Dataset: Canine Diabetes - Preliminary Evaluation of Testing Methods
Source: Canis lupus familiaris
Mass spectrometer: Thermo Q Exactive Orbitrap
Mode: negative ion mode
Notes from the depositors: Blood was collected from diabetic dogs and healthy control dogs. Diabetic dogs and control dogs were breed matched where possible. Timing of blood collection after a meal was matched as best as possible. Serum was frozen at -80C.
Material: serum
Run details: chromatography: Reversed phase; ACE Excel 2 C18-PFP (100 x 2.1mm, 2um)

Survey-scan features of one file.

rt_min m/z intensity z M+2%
13.00 293.212 8.7e4 1 -
13.00 680.318 7.7e4 1 -
13.01 165.894 1.9e5 - -
13.04 544.265 4.2e5 1 5
13.04 576.203 2.2e5 1 17
13.04 112.999 1.6e5 - -
13.04 119.947 9.8e4 - -
13.04 953.564 8.6e4 1 17
13.04 568.265 2.3e5 1 7
13.04 600.203 1.2e5 1 15
13.04 592.266 1.1e5 1 -
13.04 624.205 8.7e4 1 35
13.05 136.891 3.6e5 1 -
13.05 135.895 1.4e5 - -
13.05 215.033 9.3e4 - -
13.05 526.315 5.2e5 1 7
13.05 160.935 3.4e5 - -
13.05 159.939 8.2e4 - -
13.06 146.966 1.1e5 - -
13.06 194.906 1.1e5 - -
13.06 184.916 2.7e5 - -
13.06 803.564 1.0e5 - -
13.06 216.853 1.2e5 - -
13.06 333.207 1.0e5 1 -
13.07 99.925 2.4e5 - -
13.07 92.025 1.5e5 - -
13.07 218.853 8.2e4 - -
13.08 153.869 1.2e5 - -
13.08 155.866 7.9e4 - -
13.08 163.897 6.0e5 - -
13.09 265.148 5.8e5 1 5
13.09 92.007 2.3e5 - -
13.09 313.238 8.0e4 1 -
13.10 602.302 8.7e4 1 35
13.10 680.318 1.2e5 1 -
13.11 656.318 3.8e5 1 9
13.11 578.302 3.7e5 - -
13.11 118.924 1.3e5 - -
13.11 93.007 1.0e5 - -
13.11 660.261 2.7e5 1 -
13.11 580.299 1.2e5 - -
13.11 130.936 9.1e4 - -
13.12 179.056 5.3e5 1 -
13.12 579.305 1.3e5 - -
13.12 504.305 3.2e5 - -
13.12 528.304 1.6e5 1 7
13.12 196.025 1.2e5 1 -
13.13 526.293 3.3e5 1 -
13.13 174.926 1.3e5 - -
13.13 636.261 5.7e5 1 14
13.13 505.307 1.2e5 - -
13.13 101.941 8.4e4 - -
13.14 109.041 1.7e5 - -
13.14 712.261 9.3e4 - -
13.14 130.041 9.0e4 - -
13.14 361.163 8.7e4 1 -
13.14 163.062 7.9e4 - -
13.15 700.305 7.7e4 1 -
13.15 279.196 2.3e5 1 -
13.16 297.153 3.3e5 1 -
13.16 475.307 9.8e4 1 -
13.16 121.905 1.4e5 - -
13.17 163.897 5.2e5 - -
13.18 119.907 4.0e5 - -
13.18 224.093 2.9e5 1 -
13.18 165.894 1.9e5 - -
13.18 248.960 1.3e5 - -
13.18 96.969 1.3e5 - -
13.18 153.868 1.1e5 - -
13.18 295.228 4.2e5 1 -
13.19 266.103 8.8e4 1 -
13.19 129.976 1.9e5 - -
13.21 155.866 8.3e4 - -
13.21 614.346 5.8e5 1 8
13.23 277.181 2.3e5 1 -
13.24 118.924 8.4e4 - -
13.24 164.927 7.6e4 - -
13.25 452.278 4.4e5 1 -
13.25 242.943 1.0e5 - -
13.25 119.947 9.3e4 - -
13.26 526.293 3.7e5 1 -
13.26 96.969 1.4e5 - -
13.26 313.238 1.1e5 1 -
13.26 553.334 7.8e4 - -
13.26 146.966 1.0e5 - -
13.27 271.228 4.8e5 1 -
13.27 102.957 3.4e5 - -
13.28 552.330 2.8e5 - -
13.29 104.954 1.3e5 - -
13.30 90.933 9.3e4 - -
13.30 189.931 1.9e5 - -
13.31 92.025 1.7e5 - -
13.31 260.916 1.5e5 - -
13.31 93.007 9.7e4 - -
13.33 590.346 5.6e5 1 9
13.33 682.333 1.2e5 - -
13.34 112.999 1.5e5 - -
13.34 686.276 9.7e4 1 -
13.34 604.317 8.5e4 1 34
13.34 300.067 8.4e4 - -
13.36 92.007 2.2e5 - -
13.37 608.318 5.6e5 1 7
13.37 612.261 4.2e5 1 15
13.37 530.302 3.9e5 1 36
13.37 502.294 2.5e5 1 8
13.37 480.306 9.6e4 1 -
13.37 676.306 8.0e4 1 -
13.38 269.131 1.4e5 - -
13.38 552.273 8.1e4 1 -
13.39 528.273 1.5e5 1 -
13.40 311.223 4.4e5 1 -
13.41 100.961 1.9e5 - -
13.42 160.935 4.1e5 - -
13.43 136.891 4.5e5 - -
13.43 135.895 1.8e5 - -
13.43 194.906 1.3e5 - -
13.43 159.939 1.1e5 - -
13.43 212.911 8.6e4 1 -
13.43 362.875 7.7e4 - -
13.44 520.265 1.8e5 1 -
13.44 552.203 1.7e5 1 14
13.44 831.595 1.5e5 - -
13.45 99.925 2.5e5 - -
13.45 92.025 1.8e5 - -
13.46 478.294 3.7e5 1 -
13.46 662.277 1.6e5 1 -
13.46 580.317 1.4e5 1 34
13.47 658.334 1.9e5 1 -
13.47 184.916 4.2e5 - -
13.47 216.853 3.0e5 - -
13.48 804.573 1.4e5 - -
13.48 747.566 9.6e4 - -
13.48 138.891 8.9e4 - -
13.48 102.933 1.7e5 - -
13.48 218.853 1.6e5 - -
13.48 174.887 1.2e5 - -
13.49 145.942 1.3e5 - -
13.49 526.294 1.2e5 1 -
13.49 256.846 1.1e5 - -
13.50 107.036 1.6e5 - -
13.50 217.854 7.7e4 - -
13.50 616.325 1.7e5 1 9
13.50 112.999 1.5e5 - -
13.51 309.174 1.7e5 - -
13.51 856.603 1.0e5 - -
13.51 162.931 8.6e4 - -
13.51 223.097 8.0e4 - -
13.52 295.228 3.2e5 1 -
13.52 676.307 1.0e5 1 -
13.52 598.291 8.7e4 - -
13.53 680.248 1.0e5 - -
13.54 772.475 8.6e4 1 -
13.54 345.132 8.5e4 1 -
13.54 613.263 5.2e5 - -
13.54 297.243 1.3e5 1 -
13.55 118.924 9.9e4 - -
13.55 196.025 1.2e5 - -
13.55 147.927 1.2e5 - -
13.55 480.304 5.4e5 1 7
13.55 688.261 1.4e5 - -
13.56 130.936 9.7e4 - -
13.56 610.323 7.6e4 - -
13.56 610.267 7.9e4 - -
13.56 614.266 1.7e5 1 -
13.56 102.933 1.2e5 - -
13.56 533.302 1.0e5 - -
13.57 614.346 1.4e5 1 -
13.59 634.333 9.1e4 1 -
13.59 638.278 1.1e5 - -
13.59 556.316 8.4e4 - -
13.59 528.310 1.9e5 1 -
13.60 295.228 3.5e5 1 -
13.63 578.219 1.2e5 1 17
13.63 546.281 1.3e5 1 -
13.66 231.931 3.3e5 - -
13.66 174.887 1.2e5 - -
13.66 212.911 8.4e4 - -
13.66 353.200 1.0e5 - -
13.67 102.957 2.5e5 - -
13.68 319.227 1.7e5 1 -
13.69 590.346 1.0e5 1 -
13.69 436.283 8.7e4 1 -
13.69 313.238 7.6e4 - -
13.69 100.961 2.0e5 - -
13.69 616.362 1.5e5 1 -
13.69 116.962 8.7e4 - -
13.71 93.007 9.4e4 - -
13.73 92.007 2.2e5 - -
13.73 528.309 1.3e5 1 -
13.73 706.264 1.0e5 1 20
13.74 556.317 6.6e5 1 34
13.75 506.319 2.6e5 1 9
13.76 635.336 2.6e5 1 -
13.76 569.354 1.9e5 - -
13.76 714.277 1.2e5 - -
13.76 702.322 9.5e4 - -
13.76 624.304 7.6e4 - -
13.77 222.077 7.8e4 - -
13.78 116.963 7.8e4 - -
13.78 112.999 1.4e5 - -
13.79 526.351 3.6e5 1 -
13.79 362.875 7.8e4 - -
13.81 319.228 2.1e5 1 -
13.82 248.960 1.0e5 - -
13.83 616.362 5.2e5 1 8
13.85 608.359 1.0e5 1 -
13.85 104.954 1.0e5 - -
13.86 187.942 9.8e4 - -
13.86 462.299 8.2e4 1 -
13.87 99.925 2.7e5 - -
13.87 98.939 1.7e5 - -
13.87 92.025 1.7e5 - -
13.88 99.925 2.9e5 - -
13.88 189.931 2.0e5 - -
13.89 313.238 1.3e5 1 -
13.89 504.309 9.5e4 - -
13.89 165.041 5.7e5 - -
13.90 297.243 1.8e5 1 -
13.90 107.036 2.7e5 - -
13.90 110.036 1.2e5 - -
13.91 112.999 1.4e5 - -
13.91 116.895 9.7e4 - -
13.92 387.215 1.2e5 1 -
13.95 466.293 1.0e5 1 -
13.96 552.367 3.5e5 1 -
13.96 116.894 1.0e5 - -
13.98 116.962 1.1e5 - -
13.98 113.024 9.5e4 - -
13.99 99.925 2.8e5 - -
13.99 116.895 1.1e5 - -
14.00 592.362 4.5e5 1 -
14.02 90.933 9.6e4 - -
14.03 99.925 3.1e5 - -
14.03 297.243 9.8e4 1 -
14.03 146.966 1.0e5 - -
14.05 112.999 1.3e5 - -
14.08 98.939 2.0e5 - -
14.08 622.333 8.8e4 1 -
14.08 626.276 1.4e5 1 15
14.09 116.895 1.1e5 - -
14.12 116.962 1.2e5 1 -
14.12 247.170 1.1e5 1 -
14.13 299.259 1.7e5 1 -
14.13 136.051 7.8e4 - -
14.15 361.205 1.6e5 1 -
14.15 120.996 1.0e5 - -
14.17 116.960 9.6e4 - -
14.19 271.228 9.6e4 1 -
14.19 116.896 1.2e5 - -
14.21 99.925 3.2e5 - -
14.21 116.962 1.2e5 - -
14.22 102.933 2.0e5 - -
14.23 260.916 1.7e5 - -
14.24 220.849 1.2e5 - -
14.25 299.259 2.9e5 1 -
14.26 167.837 1.0e5 - -
14.26 89.024 1.7e5 - -
14.27 295.228 1.5e5 - -
14.27 480.309 5.2e5 1 5
14.27 293.179 2.9e5 1 3
14.28 212.911 1.4e5 - -
14.29 99.925 3.2e5 - -
14.30 135.895 3.2e5 - -
14.30 828.576 2.6e5 - -
14.30 509.124 9.9e4 1 16
14.30 252.903 7.6e4 - -
14.30 132.900 1.5e5 - -
14.31 153.868 1.9e5 - -
14.31 747.566 1.3e5 - -
14.31 185.916 8.8e4 1 -
14.31 182.900 8.1e4 - -
14.31 218.853 3.4e5 - -
14.32 174.887 1.7e5 - -
14.33 256.846 3.2e5 - -
14.33 829.579 1.4e5 - -
14.33 325.184 6.8e5 1 4
14.33 184.916 6.5e5 - -
14.33 299.259 5.3e5 1 4
14.36 138.890 1.1e5 - -
14.37 137.892 1.1e5 - -
14.38 98.939 2.1e5 - -
14.38 169.834 1.3e5 - -
14.38 805.578 1.2e5 - -
14.41 117.060 7.9e4 - -
14.42 116.795 8.1e4 - -
14.42 116.798 7.6e4 - -
14.44 99.925 2.9e5 - -
14.44 708.280 8.6e4 1 -
14.44 130.041 2.4e5 - -
14.44 145.052 2.2e5 - -
14.44 107.044 1.8e5 - -
14.44 122.036 1.5e5 - -
14.44 163.062 1.2e5 - -
14.44 134.036 1.1e5 - -
14.44 148.052 1.0e5 - -
14.44 132.057 1.0e5 - -
14.44 121.052 8.7e4 - -
14.44 558.333 2.7e5 1 35
14.44 291.200 9.1e4 1 -
14.45 636.349 3.7e5 1 6
14.47 580.234 3.4e5 1 13
14.47 548.296 1.8e5 1 -
14.49 116.896 1.4e5 - -
14.51 155.866 1.2e5 - -
14.51 159.939 1.8e5 - -
14.51 161.935 1.3e5 - -
14.52 199.851 1.2e5 - -
14.52 99.925 3.2e5 - -
14.53 880.607 1.0e5 - -
14.54 857.607 9.0e4 - -
14.54 117.060 1.1e5 - -
14.55 856.603 2.5e5 - -
14.55 162.931 1.9e5 - -
14.55 214.859 1.1e5 - -
14.55 116.795 9.9e4 - -
14.55 926.521 7.7e4 1 -
14.56 217.854 2.3e5 - -
14.56 853.580 8.3e4 - -
14.56 855.595 3.2e5 - -
14.56 174.863 1.1e5 - -
14.57 299.259 6.7e5 1 3
14.57 506.325 8.3e4 - -
14.58 116.964 1.2e5 - -
14.62 99.925 2.5e5 - -
14.63 638.356 7.7e4 - -
14.63 509.343 1.2e5 1 -
14.63 196.025 1.1e5 - -
14.63 174.926 7.8e4 - -
14.64 560.331 2.8e5 - -
14.64 213.015 1.1e5 - -
14.64 171.067 7.9e4 - -
14.64 117.060 7.6e4 - -
14.64 509.337 1.3e5 1 -
14.64 116.795 7.9e4 - -
14.65 118.041 9.4e4 - -
14.65 107.025 7.6e4 - -
14.65 638.298 1.2e5 - -
14.65 561.333 8.6e4 - -
14.65 508.335 3.7e5 - -
14.65 716.292 1.4e5 - -
14.66 107.036 4.3e5 - -
14.66 109.041 4.2e5 - -
14.66 145.052 3.6e5 - -
14.66 130.041 3.0e5 1 -
14.66 163.062 2.6e5 - -
14.66 110.036 2.6e5 - -
14.66 136.051 2.2e5 - -
14.66 203.939 1.8e5 - -
14.66 157.052 1.8e5 - -
14.66 148.052 1.7e5 - -
14.66 134.036 1.7e5 - -
14.66 124.052 1.6e5 - -
14.66 123.902 1.6e5 - -
14.66 205.937 1.4e5 - -
14.66 171.067 1.3e5 - -
14.66 121.052 1.3e5 - -
14.66 149.046 1.2e5 - -
14.66 107.025 9.7e4 - -
14.66 175.062 9.3e4 - -
14.66 194.974 9.2e4 - -
14.66 108.020 8.9e4 - -
14.66 186.079 8.5e4 - -
14.66 159.067 7.9e4 - -
14.66 150.067 7.9e4 - -
14.66 191.057 7.8e4 - -
14.67 708.280 1.4e5 1 -
14.67 125.900 8.7e4 - -
14.67 668.288 8.8e4 - -
14.68 120.057 2.0e5 - -
14.68 122.036 1.5e5 - -
14.68 133.052 1.3e5 - -
14.68 118.041 1.2e5 - -
14.68 132.057 1.2e5 - -
14.68 466.330 8.5e4 - -
14.68 123.056 7.8e4 - -
14.69 99.925 3.0e5 - -
14.70 117.061 8.1e4 - -
14.71 299.259 1.2e5 1 -
14.72 205.966 9.3e4 - -
14.74 594.378 2.9e5 1 -
14.74 464.315 1.8e5 1 -
14.75 99.925 3.1e5 - -
14.79 92.025 2.5e5 - -
14.80 116.962 1.6e5 - -
14.81 239.059 6.8e5 - -
14.81 165.041 1.8e5 - -
14.81 240.060 1.1e5 - -
14.82 99.925 3.3e5 - -
14.83 803.564 3.1e5 - -
14.83 339.200 1.8e5 1 -
14.83 98.939 2.1e5 - -
14.83 345.186 8.1e4 1 -
14.84 802.560 6.1e5 - -
14.85 99.925 3.3e5 - -
14.85 832.600 1.4e5 - -
14.88 857.607 1.1e5 - -
14.88 636.390 2.0e5 1 9
14.89 102.932 2.1e5 1 -
14.90 98.939 2.2e5 - -
14.90 831.595 3.6e5 - -
